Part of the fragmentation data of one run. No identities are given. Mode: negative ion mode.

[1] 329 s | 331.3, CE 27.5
313.3[1.00]
314.3[0.23]
287.3[0.11]
331.3[0.05]
233.2[0.02]

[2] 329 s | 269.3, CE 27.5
269.3[1.00]
251.2[0.43]
252.4[0.12]
225.3[0.01]
236.8[0.01]
193.1[0.01]

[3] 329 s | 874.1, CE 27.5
726.6[1.00]
741.7[0.43]
742.6[0.27]
725.8[0.15]
752.6[0.13]
796.5[0.11]
797.6[0.07]
811.7[0.07]
737.6[0.04]
712.7[0.03]
753.5[0.03]
812.6[0.03]
751.7[0.03]
810.5[0.03]
711.7[0.02]
738.5[0.02]
724.6[0.02]
798.7[0.01]

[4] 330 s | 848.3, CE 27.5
727.6[1.00]
786.5[0.67]
700.6[0.66]
727.0[0.32]
701.6[0.30]
771.3[0.22]
728.5[0.22]
798.7[0.22]
797.7[0.19]
699.8[0.18]
772.5[0.06]
447.3[0.05]
725.4[0.05]
712.5[0.04]
686.5[0.04]
711.5[0.04]
662.4[0.03]
698.8[0.03]
828.4[0.03]
773.7[0.02]
713.6[0.02]
684.5[0.02]
406.6[0.02]
796.7[0.02]
784.7[0.02]
787.7[0.02]
729.3[0.02]
685.4[0.02]

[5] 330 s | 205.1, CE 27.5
205.1[1.00]
189.1[0.05]
190.1[0.01]

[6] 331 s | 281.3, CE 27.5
263.2[1.00]
281.3[0.38]
264.2[0.29]
262.5[0.04]
224.1[0.03]
207.3[0.03]
111.1[0.02]
248.4[0.02]
261.2[0.02]
253.2[0.02]
155.2[0.01]
215.1[0.01]
82.9[0.01]
210.4[0.01]

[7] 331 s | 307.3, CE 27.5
289.3[1.00]
290.3[0.22]
287.2[0.04]
271.3[0.04]
279.2[0.02]
264.4[0.02]
262.3[0.01]
233.3[0.01]
266.2[0.01]

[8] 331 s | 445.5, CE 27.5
313.3[1.00]
415.3[0.36]
314.3[0.22]
427.4[0.13]
416.5[0.10]
191.0[0.10]
295.2[0.05]
428.4[0.04]
331.3[0.04]
192.1[0.01]

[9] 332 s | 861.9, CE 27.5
739.5[1.00]
798.6[0.71]
800.6[0.62]
713.6[0.59]
824.6[0.31]
740.6[0.28]
801.6[0.22]
799.8[0.20]
699.7[0.18]
714.6[0.17]
825.6[0.15]
783.7[0.09]
712.6[0.09]
826.7[0.09]
784.8[0.07]
700.7[0.06]
770.7[0.06]
725.5[0.06]
783.1[0.05]
741.6[0.04]
861.7[0.04]
698.9[0.04]
810.4[0.03]
728.0[0.03]
811.6[0.02]
728.8[0.02]
644.6[0.02]
808.4[0.02]

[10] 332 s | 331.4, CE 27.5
313.4[1.00]
314.3[0.16]
331.3[0.04]

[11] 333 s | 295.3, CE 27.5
277.3[1.00]
295.2[0.55]
237.2[0.19]
278.3[0.18]
222.3[0.14]
276.7[0.13]
267.2[0.11]
266.3[0.11]
166.1[0.09]
239.5[0.08]
280.3[0.08]
293.3[0.08]
238.1[0.07]
291.2[0.07]
236.1[0.07]
156.0[0.07]
279.2[0.07]
282.2[0.06]
251.3[0.06]
225.0[0.05]
259.4[0.05]
182.9[0.05]
169.0[0.05]
231.0[0.05]
141.1[0.04]
181.0[0.04]
152.9[0.04]
262.1[0.04]

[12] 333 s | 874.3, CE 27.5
726.7[1.00]
741.7[0.43]
742.7[0.20]
753.7[0.18]
752.8[0.16]
725.8[0.14]
796.7[0.09]
797.6[0.08]
727.7[0.08]
812.6[0.06]
811.8[0.06]
712.7[0.05]
754.5[0.04]
737.6[0.04]
738.6[0.03]
751.7[0.02]
796.0[0.02]
810.6[0.02]
711.7[0.02]
724.6[0.01]

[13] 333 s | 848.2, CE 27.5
700.6[1.00]
727.6[0.68]
699.7[0.40]
786.5[0.38]
798.7[0.34]
797.7[0.31]
701.5[0.19]
726.6[0.15]
771.4[0.14]
728.5[0.12]
725.5[0.12]
785.8[0.10]
796.9[0.10]
662.6[0.08]
711.6[0.06]
698.6[0.05]
770.7[0.05]
685.6[0.05]
482.4[0.04]
784.6[0.04]
772.4[0.04]
303.4[0.04]
663.7[0.03]
407.4[0.03]
712.5[0.03]
828.3[0.03]
406.5[0.03]
447.4[0.02]

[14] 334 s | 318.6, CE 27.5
298.7[1.00]
299.6[0.14]
285.0[0.12]
297.5[0.04]
264.0[0.02]

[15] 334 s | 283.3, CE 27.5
283.3[1.00]
265.3[0.92]
266.2[0.13]
251.5[0.05]
268.5[0.05]
264.1[0.04]
263.2[0.04]
247.3[0.03]
252.3[0.03]
229.0[0.03]
224.2[0.02]
239.2[0.02]
255.1[0.02]
216.0[0.02]
226.5[0.02]
148.9[0.02]
249.4[0.01]
267.4[0.01]

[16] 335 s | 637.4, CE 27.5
505.4[1.00]
317.5[0.63]
318.5[0.57]
580.4[0.11]
418.5[0.10]
605.8[0.09]
506.4[0.09]
379.3[0.09]
382.4[0.08]
637.1[0.07]
588.3[0.07]
588.9[0.06]
603.8[0.06]
419.5[0.06]
618.7[0.06]
417.5[0.05]
266.3[0.05]
366.5[0.05]
354.5[0.04]
606.7[0.04]
339.3[0.04]
504.8[0.04]
593.2[0.04]
589.8[0.04]
393.4[0.04]
581.6[0.04]
376.4[0.03]
269.4[0.03]

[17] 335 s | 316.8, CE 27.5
297.4[1.00]
298.8[0.08]
285.5[0.04]
296.3[0.03]

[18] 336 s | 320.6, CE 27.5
299.6[1.00]
293.3[0.06]
277.2[0.06]
303.6[0.04]
247.3[0.04]
300.6[0.03]
262.1[0.03]
191.0[0.02]
203.1[0.02]
261.2[0.01]
275.3[0.01]

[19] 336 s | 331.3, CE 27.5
313.3[1.00]
314.2[0.17]
331.3[0.04]

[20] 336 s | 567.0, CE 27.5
549.5[1.00]
477.2[0.99]
493.5[0.98]
522.5[0.74]
507.8[0.41]
433.3[0.40]
547.7[0.39]
313.4[0.31]
565.3[0.31]
353.4[0.26]
539.5[0.26]
295.5[0.25]
296.4[0.25]
535.6[0.25]
325.2[0.24]
529.8[0.23]
503.9[0.22]
367.2[0.22]
519.7[0.20]
523.6[0.20]
491.5[0.17]
438.5[0.16]
283.4[0.14]
382.3[0.14]
535.0[0.14]
482.5[0.13]
475.1[0.13]
550.4[0.12]

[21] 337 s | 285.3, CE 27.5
266.2[1.00]
264.4[0.06]
267.1[0.04]
269.3[0.02]

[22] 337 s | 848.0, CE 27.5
699.6[1.00]
700.7[0.60]
797.8[0.57]
797.0[0.19]
726.7[0.17]
725.6[0.15]
784.5[0.15]
798.7[0.14]
698.6[0.14]
786.8[0.12]
662.6[0.12]
769.6[0.09]
685.0[0.09]
482.4[0.09]
785.7[0.09]
711.4[0.09]
772.6[0.08]
406.6[0.08]
828.6[0.07]
770.6[0.06]
795.9[0.06]
715.7[0.06]
663.8[0.06]
829.7[0.05]
714.6[0.05]
488.3[0.04]
686.2[0.04]
724.8[0.04]

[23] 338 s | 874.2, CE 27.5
726.6[1.00]
741.7[0.50]
742.7[0.22]
725.8[0.19]
752.7[0.16]
796.4[0.10]
811.6[0.05]
737.5[0.05]
753.5[0.05]
797.6[0.05]
712.6[0.03]
738.6[0.03]
751.5[0.02]
724.6[0.02]
810.7[0.02]
727.4[0.02]
711.5[0.02]
812.6[0.01]

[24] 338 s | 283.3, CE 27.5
265.3[1.00]
283.3[0.54]
266.5[0.11]
239.3[0.03]
252.2[0.03]
263.1[0.03]
251.0[0.03]
212.4[0.02]
254.3[0.02]

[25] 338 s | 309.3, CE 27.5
291.3[1.00]
309.2[0.31]
265.3[0.19]
290.4[0.18]
292.3[0.17]
273.2[0.10]
295.2[0.10]
236.0[0.09]
209.3[0.08]
219.4[0.07]
289.4[0.07]
210.6[0.06]
247.2[0.05]
223.2[0.05]
294.2[0.04]
276.3[0.04]
237.8[0.04]
281.2[0.03]
280.3[0.03]
193.3[0.03]
183.4[0.03]
125.0[0.02]
268.1[0.02]
191.4[0.02]
282.3[0.02]
150.8[0.02]
277.8[0.02]
235.1[0.01]

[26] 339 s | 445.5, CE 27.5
313.3[1.00]
415.3[0.34]
314.4[0.22]
427.4[0.12]
416.3[0.11]
191.0[0.11]
295.3[0.06]
428.5[0.06]
331.3[0.05]
192.1[0.01]
296.4[0.01]

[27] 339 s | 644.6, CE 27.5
390.5[1.00]
614.6[0.84]
365.4[0.64]
627.6[0.63]
615.7[0.37]
364.4[0.34]
612.6[0.33]
613.8[0.24]
391.5[0.22]
388.4[0.21]
261.3[0.20]
596.6[0.18]
406.4[0.18]
347.4[0.13]
363.4[0.11]
366.5[0.10]
626.5[0.08]
389.6[0.07]
235.3[0.06]
597.6[0.05]
404.4[0.05]
362.4[0.05]
407.4[0.04]
263.4[0.04]
348.4[0.03]
262.4[0.03]
266.3[0.02]
296.2[0.02]

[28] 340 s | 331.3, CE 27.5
313.3[1.00]
314.3[0.24]
331.3[0.05]

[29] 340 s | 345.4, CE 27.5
313.3[1.00]
314.3[0.16]
331.3[0.04]
327.4[0.01]
332.3[0.01]

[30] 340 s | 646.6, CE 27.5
390.4[1.00]
616.6[0.70]
365.4[0.68]
627.6[0.58]
615.7[0.52]
364.5[0.46]
391.5[0.46]
614.7[0.39]
617.8[0.29]
628.6[0.28]
366.4[0.26]
406.4[0.21]
263.2[0.16]
629.6[0.16]
613.7[0.15]
392.4[0.15]
347.4[0.13]
598.7[0.12]
407.4[0.09]
261.3[0.09]
597.6[0.09]
367.4[0.08]
388.5[0.06]
599.7[0.06]
612.8[0.06]
393.5[0.05]
363.6[0.05]
348.3[0.04]

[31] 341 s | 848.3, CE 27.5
700.6[1.00]
699.7[0.45]
727.5[0.45]
797.7[0.31]
786.7[0.26]
798.6[0.25]
701.6[0.13]
725.7[0.13]
726.6[0.13]
771.4[0.11]
785.9[0.11]
784.7[0.10]
796.6[0.08]
698.6[0.07]
728.5[0.07]
711.5[0.05]
770.6[0.04]
662.6[0.03]
769.8[0.03]
712.6[0.03]
795.6[0.03]
488.4[0.03]
663.6[0.02]
684.7[0.02]
772.5[0.02]
686.5[0.02]
829.6[0.02]
828.8[0.02]

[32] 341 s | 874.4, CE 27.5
726.6[1.00]
741.7[0.50]
725.9[0.23]
742.7[0.23]
753.6[0.21]
752.7[0.16]
727.6[0.11]
811.9[0.10]
796.6[0.09]
797.6[0.09]
812.8[0.07]
724.8[0.04]
737.6[0.04]
738.7[0.04]
751.5[0.03]
712.6[0.03]
796.0[0.03]
754.6[0.03]
810.5[0.03]
822.6[0.01]
711.5[0.01]

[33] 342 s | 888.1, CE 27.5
726.6[1.00]
725.6[0.32]
824.6[0.28]
765.6[0.26]
740.7[0.13]
766.6[0.11]
752.7[0.11]
826.6[0.10]
739.6[0.10]
825.7[0.09]
886.6[0.08]
751.6[0.06]
724.4[0.05]
827.6[0.04]
809.5[0.03]
811.7[0.03]
810.7[0.03]
764.5[0.02]
836.6[0.02]
767.7[0.02]
841.8[0.02]
843.0[0.02]
755.1[0.02]
857.1[0.01]
868.5[0.01]
815.3[0.01]
796.7[0.01]
755.9[0.01]

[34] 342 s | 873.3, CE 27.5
741.7[1.00]
724.7[0.55]
725.6[0.22]
796.7[0.08]
750.6[0.06]
737.5[0.05]
751.6[0.05]
796.1[0.05]
726.6[0.05]
809.7[0.03]
810.7[0.03]
711.6[0.02]
798.6[0.02]
794.6[0.01]
822.4[0.01]
811.7[0.01]
752.5[0.01]

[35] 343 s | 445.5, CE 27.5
313.3[1.00]
415.4[0.35]
314.3[0.22]
427.3[0.12]
416.3[0.11]
191.1[0.10]
428.4[0.05]
295.3[0.04]
331.3[0.04]
192.0[0.01]

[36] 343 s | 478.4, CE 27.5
281.2[1.00]
282.2[0.11]
196.0[0.02]
214.1[0.01]

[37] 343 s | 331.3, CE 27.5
313.3[1.00]
314.3[0.22]
331.3[0.05]

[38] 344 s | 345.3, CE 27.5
313.3[1.00]
314.3[0.21]
331.3[0.06]
332.3[0.01]
327.3[0.01]

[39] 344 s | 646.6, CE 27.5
390.4[1.00]
616.7[0.64]
365.4[0.60]
614.7[0.42]
627.5[0.41]
615.7[0.41]
391.4[0.36]
364.5[0.29]
628.6[0.22]
366.4[0.21]
617.6[0.20]
406.3[0.18]
263.2[0.15]
347.4[0.14]
392.5[0.13]
613.7[0.12]
598.7[0.11]
629.6[0.09]
407.5[0.09]
261.3[0.08]
612.7[0.07]
388.4[0.07]
367.4[0.06]
363.6[0.06]
597.7[0.06]
262.2[0.05]
393.5[0.05]
348.4[0.04]

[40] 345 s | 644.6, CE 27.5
614.7[1.00]
390.5[0.99]
365.4[0.65]
627.6[0.57]
615.7[0.43]
364.4[0.41]
612.6[0.39]
261.2[0.25]
391.5[0.24]
406.4[0.22]
388.4[0.17]
613.7[0.15]
347.3[0.15]
596.6[0.14]
366.4[0.10]
363.4[0.10]
235.3[0.08]
389.6[0.08]
597.6[0.07]
626.5[0.05]
404.4[0.04]
362.5[0.04]
348.4[0.04]
407.5[0.04]
263.2[0.03]
262.2[0.03]
296.2[0.02]
408.4[0.02]

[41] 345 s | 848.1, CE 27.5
699.6[1.00]
700.6[0.62]
797.8[0.42]
798.6[0.22]
698.6[0.22]
725.6[0.18]
726.6[0.12]
784.7[0.11]
786.7[0.10]
796.7[0.08]
685.5[0.07]
795.8[0.06]
785.7[0.06]
828.6[0.06]
406.4[0.06]
684.7[0.05]
770.6[0.05]
727.6[0.04]
711.5[0.04]
769.7[0.04]
662.6[0.04]
482.1[0.03]
663.8[0.03]
714.6[0.03]
829.4[0.02]
771.7[0.02]
724.8[0.02]
808.6[0.02]

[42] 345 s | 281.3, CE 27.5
263.2[1.00]
281.2[0.55]
264.2[0.15]
253.4[0.09]
224.2[0.06]
249.0[0.06]
265.1[0.06]
83.0[0.05]
195.3[0.05]
251.2[0.05]
223.0[0.05]
153.0[0.04]
262.2[0.04]
222.2[0.04]
237.3[0.04]
225.3[0.04]
190.2[0.04]
184.9[0.03]
236.1[0.03]
194.3[0.03]
279.5[0.02]
164.8[0.02]
238.2[0.02]
182.1[0.02]
188.9[0.02]
149.0[0.02]
97.2[0.02]
154.7[0.01]

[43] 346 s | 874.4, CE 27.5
726.5[1.00]
741.7[0.40]
742.7[0.20]
753.6[0.14]
752.7[0.12]
727.5[0.08]
797.5[0.08]
812.7[0.07]
796.4[0.06]
811.6[0.05]
754.5[0.03]
737.6[0.03]
712.6[0.03]
724.7[0.02]
738.6[0.02]
751.4[0.02]
810.5[0.01]

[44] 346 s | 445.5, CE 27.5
313.3[1.00]
415.3[0.35]
314.3[0.23]
416.3[0.13]
427.4[0.12]
191.0[0.10]
295.2[0.05]
428.4[0.05]
331.4[0.04]
192.0[0.01]
296.4[0.01]

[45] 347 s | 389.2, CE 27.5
297.2[1.00]
315.1[0.88]
271.3[0.03]
243.2[0.01]
147.1[0.01]

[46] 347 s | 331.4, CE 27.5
313.3[1.00]
314.3[0.26]
331.3[0.05]

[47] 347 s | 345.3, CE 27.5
313.3[1.00]
314.3[0.23]
331.3[0.05]
332.3[0.02]
327.3[0.01]

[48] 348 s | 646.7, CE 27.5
390.3[1.00]
616.6[0.90]
365.4[0.68]
615.6[0.54]
627.5[0.47]
391.4[0.45]
617.6[0.36]
364.4[0.35]
614.6[0.35]
628.7[0.30]
366.5[0.25]
406.4[0.19]
263.3[0.19]
347.4[0.15]
598.6[0.13]
613.6[0.12]
392.4[0.12]
629.8[0.10]
367.4[0.10]
407.5[0.10]
597.8[0.08]
261.2[0.08]
348.5[0.06]
599.7[0.06]
237.4[0.05]
363.3[0.05]
388.4[0.05]
408.4[0.04]

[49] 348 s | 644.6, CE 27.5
390.4[1.00]
614.6[0.92]
365.4[0.52]
627.7[0.34]
612.6[0.33]
615.6[0.33]
364.4[0.30]
391.4[0.21]
261.3[0.20]
406.4[0.20]
388.4[0.18]
613.7[0.17]
596.6[0.16]
627.1[0.16]
363.4[0.14]
347.4[0.12]
366.4[0.10]
235.3[0.07]
407.4[0.06]
597.7[0.05]
362.4[0.04]
404.4[0.04]
348.5[0.03]
263.3[0.03]
345.4[0.02]
262.3[0.02]
266.3[0.01]
296.2[0.01]

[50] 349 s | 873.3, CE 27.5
741.7[1.00]
724.5[0.70]
725.6[0.29]
796.6[0.15]
726.7[0.10]
737.6[0.08]
750.6[0.07]
751.6[0.07]
809.6[0.02]
738.5[0.02]
811.6[0.02]
822.5[0.02]
810.7[0.02]
752.6[0.02]
711.7[0.02]
812.6[0.01]
795.7[0.01]
794.7[0.01]
826.6[0.01]
825.8[0.01]

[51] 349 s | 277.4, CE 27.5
233.2[1.00]
259.2[0.28]
234.3[0.10]
179.2[0.05]
205.1[0.03]
257.4[0.03]
260.3[0.03]
275.3[0.02]
219.1[0.01]

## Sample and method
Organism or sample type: Rattus norvegicus
MS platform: Thermo Q Exactive Orbitrap
Preparation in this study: Brain hemisphere flash frozen in liquid nitrogen; reversed phase ACE Excel 2 C18-PFP column (100 x 2.1 mm, 2 um); Thermo Q Exactive Orbitrap, positive and negative modes.
This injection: method: negative mode, reversed phase C18-PFP; material: brain tissue; chromatography: Reversed phase; ACE Excel 2 C18-PFP (100 x 2.1mm, 2um)
Study: Cocaine administration and withdrawal
